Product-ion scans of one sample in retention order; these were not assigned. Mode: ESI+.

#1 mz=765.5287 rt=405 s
strong (>30%): 765.530
medium (5-30%): 115.093 145.101 201.006 249.155 251.155 278.055 318.181 434.248 455.331 478.163 537.386 538.401 539.405 598.437 616.336 647.342 699.984

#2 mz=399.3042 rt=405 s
strong (>30%): 399.301
medium (5-30%): 129.165 173.135 202.105 209.114 245.185 254.154 262.068 319.258 329.102 368.279 380.304 394.924
weak (<5%): 126.944 216.978 237.085 258.325 370.827

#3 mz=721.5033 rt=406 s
strong (>30%): 721.503
medium (5-30%): 126.955 139.075 237.956 240.070 259.859 287.139 353.121 354.889 371.061 406.313 465.131 496.254 525.291 525.306 600.513 634.433 665.245

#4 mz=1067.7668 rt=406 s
strong (>30%): 537.378 553.361 554.380 555.360
medium (5-30%): 222.905 264.196 312.016 312.308 313.169 330.230 435.526 534.234 549.505 551.260 551.403 552.398 607.287 934.958

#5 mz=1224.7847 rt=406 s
strong (>30%): 577.332 579.328
medium (5-30%): 240.955 242.959 409.142 410.145 411.143 419.159 458.693 537.389 539.393 578.332 580.335 581.322 626.806 709.379 710.394 711.381

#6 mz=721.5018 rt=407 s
strong (>30%): 721.504
weak (<5%): 189.050 207.985 208.091 236.231 277.140 292.857 295.903 357.015 408.712 466.966 481.402 497.261 584.405 608.406 640.892 718.756 719.583

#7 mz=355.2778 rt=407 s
strong (>30%): 133.062 149.091 152.078 199.117 225.167 285.162 308.238 347.081 355.279
medium (5-30%): 107.082 110.099 164.928 200.101 232.222 237.741 247.807 273.885 307.348

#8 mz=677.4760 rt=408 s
strong (>30%): 677.480
weak (<5%): 139.070 187.954 249.178 261.167 294.214 332.132 352.184 386.174 423.400 425.192 537.390 538.384 540.408 595.709 600.382 631.460 646.027

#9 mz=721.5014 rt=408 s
strong (>30%): 721.508
medium (5-30%): 158.089 220.171 247.034 280.970 300.202 349.284 426.687 435.830 463.681 465.153 487.369 494.150 505.260 537.390 565.341 643.223 685.454

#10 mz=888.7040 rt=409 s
strong (>30%): 374.301 537.396
medium (5-30%): 143.014 235.016 252.957 297.810 349.202 369.219 373.223 375.170 375.309 377.181 409.139 452.173 503.101 534.889 538.448 539.376

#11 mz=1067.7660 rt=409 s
strong (>30%): 537.393 538.395 551.404 553.364 554.366 556.363
medium (5-30%): 129.988 249.065 279.910 311.953 312.660 403.650 489.943 552.367 553.211 555.142 555.363 556.266

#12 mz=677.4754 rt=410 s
strong (>30%): 677.480
medium (5-30%): 172.924 537.374 538.395 557.423 593.336
weak (<5%): 158.918 224.970 231.952 262.049 279.191 328.893 341.262 485.407 517.398 534.414 537.406 674.756

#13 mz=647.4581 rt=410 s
strong (>30%): 147.119 236.944 291.124 537.398 647.457
medium (5-30%): 129.127 132.100 149.096 155.127 163.144 215.086 235.052 240.965 303.206 368.142 372.255 403.186 539.395

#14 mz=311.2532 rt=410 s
strong (>30%): 100.993 122.924 130.986 146.972 146.996 163.017 166.011 184.946 192.188 198.124 201.012 202.009 203.006 208.111 210.118 219.022 221.002 266.157

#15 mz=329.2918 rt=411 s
strong (>30%): 177.163 189.164
medium (5-30%): 91.052 95.086 104.911 107.086 116.929 121.102 133.103 135.116 147.115 159.039 162.934 163.930 166.946 180.943 182.941 273.254

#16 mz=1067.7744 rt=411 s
strong (>30%): 313.173 467.723 537.390 538.391 551.370 551.405 553.368 554.371 555.277 555.368
medium (5-30%): 143.025 209.230 329.121 369.288 552.084 552.973 553.429 556.357

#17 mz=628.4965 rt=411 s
strong (>30%): 90.980 118.038 134.975 166.925 202.961 221.017 231.939 233.969 241.199 249.009 261.167 294.183 322.110 324.078 446.288 556.315 583.338 625.497

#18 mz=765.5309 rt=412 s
strong (>30%): 537.395 765.526
medium (5-30%): 132.996 219.139 236.188 247.970 251.127 255.219 256.052 267.067 288.081 501.108 538.399 645.567 713.754 734.438 743.501 752.199

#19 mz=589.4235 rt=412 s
strong (>30%): 589.429
weak (<5%): 173.073 173.133 216.979 299.189 305.140 359.170 359.845 375.187 385.188 393.200 425.944 490.340 536.429 564.051 570.455 571.378 575.572

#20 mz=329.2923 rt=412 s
strong (>30%): 121.101 177.163 189.165
medium (5-30%): 95.082 117.071 118.924 133.105 162.938 163.144 164.930 180.949 186.971 188.998 190.163 217.892 218.976 224.997 234.960

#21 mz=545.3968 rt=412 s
strong (>30%): 545.401
medium (5-30%): 162.937 190.940 216.981 222.994 245.011 246.903 247.028 329.115 330.118 366.811 401.135
weak (<5%): 122.975 164.932 166.926 218.992 273.040 350.356

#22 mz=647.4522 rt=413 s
strong (>30%): 97.064 130.085 135.121 147.118 148.126 223.004 234.992 242.969 291.117 312.165 347.175 348.185 368.226 415.672 537.394 538.389 566.805 605.417

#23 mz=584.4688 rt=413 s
strong (>30%): 102.089 133.083 147.108 177.121 198.013 216.991 218.153 296.195 305.189 311.291 315.154 316.360 368.360 370.859 499.382 516.521 535.271 537.419

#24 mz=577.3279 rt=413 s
strong (>30%): 143.023 168.935 188.943 227.086 240.954 242.958 259.062 343.114 385.175 404.191 411.142 507.276 574.492
medium (5-30%): 170.935 186.943 215.180 238.089 267.113

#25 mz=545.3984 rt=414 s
strong (>30%): 545.402
medium (5-30%): 162.934 180.949 329.111
weak (<5%): 84.979 137.099 144.070 182.938 219.004 221.079 231.006 232.994 254.959 331.109 350.189 392.713 409.146 513.166

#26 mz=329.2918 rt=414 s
strong (>30%): 116.930 133.104 135.118 177.162
medium (5-30%): 93.068 95.088 107.083 111.873 121.102 121.929 136.933 143.021 162.934 168.997 178.164 180.975 189.161 194.967

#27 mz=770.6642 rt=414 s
strong (>30%): 143.017 256.263
medium (5-30%): 75.094 108.085 115.022 121.920 144.016 145.015 161.025 162.022 179.034 190.075 257.267 301.217 329.218 537.384 712.395 770.671

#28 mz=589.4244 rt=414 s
strong (>30%): 589.425
medium (5-30%): 154.140 200.147 216.976 232.969 277.157 292.126 310.293 347.164 350.118 403.743 405.308 407.206 413.289 573.492 581.240 585.861 587.418

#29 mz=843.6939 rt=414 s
strong (>30%): 177.162 178.169 189.165 190.171 191.177 273.255 329.294
medium (5-30%): 88.042 95.086 135.115 160.211 163.151 173.018 274.267 330.297 386.313 537.389 538.405

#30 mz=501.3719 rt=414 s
strong (>30%): 501.373
medium (5-30%): 93.067 120.084 127.037 155.071 230.177 232.128 263.124 299.248 305.157
weak (<5%): 87.865 107.086 161.023 173.131 217.093 427.313 451.438 497.129

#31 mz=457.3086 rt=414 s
strong (>30%): 145.099 186.150 187.096 191.172 207.022 207.120 216.991 225.126 227.062 242.082 251.181 278.261 283.867 286.816 317.111 347.253 396.287 417.203

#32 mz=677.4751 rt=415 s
strong (>30%): 677.482
medium (5-30%): 140.075 162.933 163.108 169.157 188.083 199.818 221.002 243.158 329.110 330.119 360.268 421.291 427.852 537.387 540.487 663.354 674.969

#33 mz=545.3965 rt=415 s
strong (>30%): 545.393
medium (5-30%): 119.084 139.052 158.971 162.937 180.948 182.944 231.002 236.958 245.020 261.039 269.940 329.074 329.106 349.176 401.159 511.160 534.943

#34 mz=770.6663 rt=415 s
strong (>30%): 143.016 256.264 329.216 516.412
medium (5-30%): 68.034 82.909 95.117 110.103 162.966 178.996 180.135 213.239 277.053 311.307 348.785 537.455 543.888 679.894

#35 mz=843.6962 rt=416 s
strong (>30%): 177.163 189.163 273.256 274.266 329.295 537.401
medium (5-30%): 163.146 164.149 174.834 186.155 190.163 191.180 192.185 217.194 247.040 330.293 541.996 753.471

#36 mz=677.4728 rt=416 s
strong (>30%): 537.389 677.475
medium (5-30%): 182.943 239.007 259.036 300.202 329.102 363.201 385.184 388.166 450.778 467.672 475.295 525.210 535.399 539.390 606.895 675.335

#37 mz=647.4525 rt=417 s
strong (>30%): 291.116 647.457
medium (5-30%): 91.059 147.115 148.117 159.016 220.983 292.118 328.832 347.170 348.175 385.246 429.339 441.296 441.340 538.494 591.406 645.415

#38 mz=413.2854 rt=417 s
strong (>30%): 119.082 123.993 205.861 213.949 217.108 225.110 254.208 289.047 331.211 357.158 361.818 365.207 371.249 379.815 384.180 387.057 390.329 398.377

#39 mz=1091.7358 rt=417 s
strong (>30%): 577.332 578.333 579.332
medium (5-30%): 186.951 195.934 240.958 242.956 408.378 409.146 410.158 411.142 575.337 576.942 580.333 581.330
weak (<5%): 143.020 243.962 519.465

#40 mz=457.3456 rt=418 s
strong (>30%): 457.349
medium (5-30%): 210.121 261.129
weak (<5%): 120.120 135.044 169.090 183.217 200.141 243.055 266.118 267.800 281.214 288.977 323.759 328.024 438.410 440.409 445.263

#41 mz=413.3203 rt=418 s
strong (>30%): 413.321
medium (5-30%): 123.121 133.106 143.967 149.130 214.133 219.001 244.999 264.099 286.121 290.953 337.303 374.228
weak (<5%): 124.077 329.807 329.890 410.485 411.219

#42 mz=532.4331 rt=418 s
strong (>30%): 105.003 115.020 143.014 216.986 234.992 385.171 403.182
medium (5-30%): 106.993 119.091 140.070 140.955 144.962 145.022 161.030 237.153 247.159 487.330 487.369

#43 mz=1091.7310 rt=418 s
strong (>30%): 240.955 409.146 577.332 578.335 579.333
medium (5-30%): 143.018 242.955 325.908 329.215 410.151 411.145 537.393 580.064 580.335
weak (<5%): 241.966 291.962 369.916 689.352

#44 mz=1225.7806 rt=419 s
strong (>30%): 577.332 578.339 579.329
medium (5-30%): 240.952 242.954 409.146 410.139 411.143 580.340 580.397 581.313 581.346 709.377 711.381 712.391
weak (<5%): 538.390 577.417 582.345

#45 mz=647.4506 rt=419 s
strong (>30%): 147.116 148.124 291.112 347.171 348.174 647.453
medium (5-30%): 73.041 107.044 133.103 157.104 173.128 189.165 204.968 235.051 301.141 371.234 423.211 537.389

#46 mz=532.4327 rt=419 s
strong (>30%): 143.016 216.981
medium (5-30%): 104.059 104.998 115.024 133.032 161.025 165.061 191.149 234.995 235.974 236.000 261.166 385.175 403.185 440.116 450.807 520.763

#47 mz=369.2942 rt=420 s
strong (>30%): 369.298
medium (5-30%): 107.083 141.066 177.983 182.074 183.085 193.065 200.099 210.975 227.142 232.173 241.076 303.127 305.880 311.198 312.316 353.249 367.256

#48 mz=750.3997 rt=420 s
strong (>30%): 693.349 709.379 710.382 711.379
medium (5-30%): 331.151 334.079 388.204 487.193 489.163 537.424 655.328 679.290 694.319 694.354 695.346 710.466 712.383 713.381

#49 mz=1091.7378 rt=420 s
strong (>30%): 409.144 577.335 578.334 579.333
medium (5-30%): 143.013 144.024 240.959 242.951 244.961 410.149 411.148 518.268 573.377 580.333
weak (<5%): 364.447 461.254 535.491 579.114

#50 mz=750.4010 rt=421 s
strong (>30%): 709.377 710.382 711.379
medium (5-30%): 235.006 251.083 295.896 335.070 387.204 447.153 468.743 471.161 599.238 693.341 694.358 695.344 696.367 712.378 713.379

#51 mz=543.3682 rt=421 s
strong (>30%): 68.088 79.979 109.109 159.008 162.934 164.930 180.949 218.997 230.993 235.012 245.007 261.041 262.159 329.109 403.140 511.344 540.395 541.402

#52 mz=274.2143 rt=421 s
strong (>30%): 258.184 259.192 274.215
medium (5-30%): 126.951 174.091 174.121 230.155 243.158 244.168 245.171 249.137 260.194
weak (<5%): 135.079 137.939 202.123 229.141 242.155 251.215

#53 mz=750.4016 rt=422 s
strong (>30%): 695.340 709.377 710.377 711.373 712.378
medium (5-30%): 235.014 269.097 333.062 387.206 449.139 459.819 499.264 519.305 521.219 596.564 653.308 693.335 713.393

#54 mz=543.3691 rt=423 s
strong (>30%): 134.938 144.935 151.056 172.929 180.944 183.947 189.162 216.976 230.997 232.947 238.949 247.037 329.105 365.229 400.146 540.400 540.828 541.384

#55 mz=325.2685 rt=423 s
strong (>30%): 98.977 102.915 118.933 126.013 134.941 135.936 160.937 161.966 169.069 175.124 177.163 180.934 204.982 208.979 216.986 223.018 224.993 234.952

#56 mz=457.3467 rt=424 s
strong (>30%): 457.346
medium (5-30%): 108.120 159.114 160.022 167.092 168.092 177.031 195.121 216.990 223.117 225.167 257.133 260.100 299.116 358.166 359.320 455.289 455.471

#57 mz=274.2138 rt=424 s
strong (>30%): 258.183 259.189 274.214
medium (5-30%): 74.935 131.081 137.122 143.826 154.061 184.107 185.120 202.125 204.176 211.128 214.124 229.148 242.159 244.161 260.084

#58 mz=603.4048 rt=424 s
strong (>30%): 329.220 537.393 538.390 557.714 599.894 601.467 603.405
medium (5-30%): 220.000 223.155 237.054 255.123 273.109 295.906 315.069 353.294 363.046 539.400 600.455

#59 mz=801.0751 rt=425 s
strong (>30%): 162.936 230.999 331.104 403.133 437.133 459.280 509.149 537.391 543.372 543.863 543.881 544.361 544.871 749.347 751.339
medium (5-30%): 291.093 510.144 677.343

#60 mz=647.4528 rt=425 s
strong (>30%): 147.116 235.053 347.178 441.287 647.453
medium (5-30%): 91.889 159.021 161.177 177.050 235.012 291.115 292.121 342.178 385.257 393.170 423.198 470.055 537.393

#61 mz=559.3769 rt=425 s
strong (>30%): 559.380
medium (5-30%): 109.103 178.158 189.124 259.915 288.023 325.326 337.109 337.657 389.245 396.116 492.506 498.230 500.378 512.444 513.371 534.189 556.710

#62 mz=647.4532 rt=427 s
strong (>30%): 147.118 291.114 441.295 647.455
medium (5-30%): 162.029 178.126 235.050 241.958 292.117 298.150 347.181 348.179 367.153 403.239 535.330 537.407 541.366 592.410

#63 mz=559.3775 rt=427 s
strong (>30%): 140.077 183.169 223.066 236.130 252.969 267.191 279.131 302.077 312.238 319.234 324.232 329.099 343.966 375.140 457.211 542.445 556.451 559.378

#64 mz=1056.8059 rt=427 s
strong (>30%): 537.394 538.396 539.395
medium (5-30%): 540.395

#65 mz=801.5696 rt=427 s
strong (>30%): 180.977 231.001 240.973 245.014 259.031 329.106 352.213 403.129 537.398 538.385 543.373 543.869 678.357 679.334 680.365 749.360 750.347 751.369

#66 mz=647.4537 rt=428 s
strong (>30%): 291.117 347.174 647.460
medium (5-30%): 145.065 147.117 161.137 233.114 235.053 236.043 313.167 335.966 348.174 423.208 434.501 441.292 471.229 591.388 604.424

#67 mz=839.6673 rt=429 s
strong (>30%): 328.135 385.310 537.391 539.390 540.380 837.565
medium (5-30%): 161.028 177.097 234.999 298.352 323.254 329.193 357.116 538.398 541.365 545.365 630.289 836.021

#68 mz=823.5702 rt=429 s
strong (>30%): 385.311 537.385 823.561
medium (5-30%): 115.027 127.157 158.963 162.945 200.868 240.116 240.956 255.234 307.121 308.885 309.130 329.212 536.399 538.432 539.393

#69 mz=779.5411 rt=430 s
strong (>30%): 537.390 779.546
medium (5-30%): 86.039 129.068 189.017 247.034 262.169 265.143 269.228 291.941 308.154 368.348 401.231 539.399 615.058 684.245 694.032 777.813

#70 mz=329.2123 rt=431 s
strong (>30%): 162.936 180.942 222.990 327.159
medium (5-30%): 51.031 108.920 120.925 134.102 134.939 147.968 148.940 156.960 182.937 198.094 210.132 247.037 283.026 309.235

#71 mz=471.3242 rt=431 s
strong (>30%): 471.330
medium (5-30%): 148.121 167.069 175.142 205.153 214.156 220.993 231.213 322.121 326.264 342.296 347.768 351.131 366.273 390.287 419.380 456.169 469.326

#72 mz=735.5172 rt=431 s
strong (>30%): 735.521
medium (5-30%): 128.111 164.083 181.058 207.059 217.081 219.173 220.177 222.155 277.866 337.233 346.162 350.211 412.071 537.392 657.706 686.419 733.505

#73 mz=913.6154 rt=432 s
strong (>30%): 399.207 400.216 537.390 538.400
medium (5-30%): 131.081 150.153 214.074 240.925 273.836 311.086 355.216 368.199 392.184 395.257 396.248 397.254 401.263 792.650

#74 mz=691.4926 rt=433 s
strong (>30%): 691.498
medium (5-30%): 160.080 180.113 182.940 187.147 202.103 251.045 281.103 345.200 356.188 356.834 431.821 533.274 537.417 538.406 605.423 606.901 634.469

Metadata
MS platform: maXis
Dose: 10 µM
Extract: methanol
Run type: standard
Project: NIH Pharmacologically Active Library
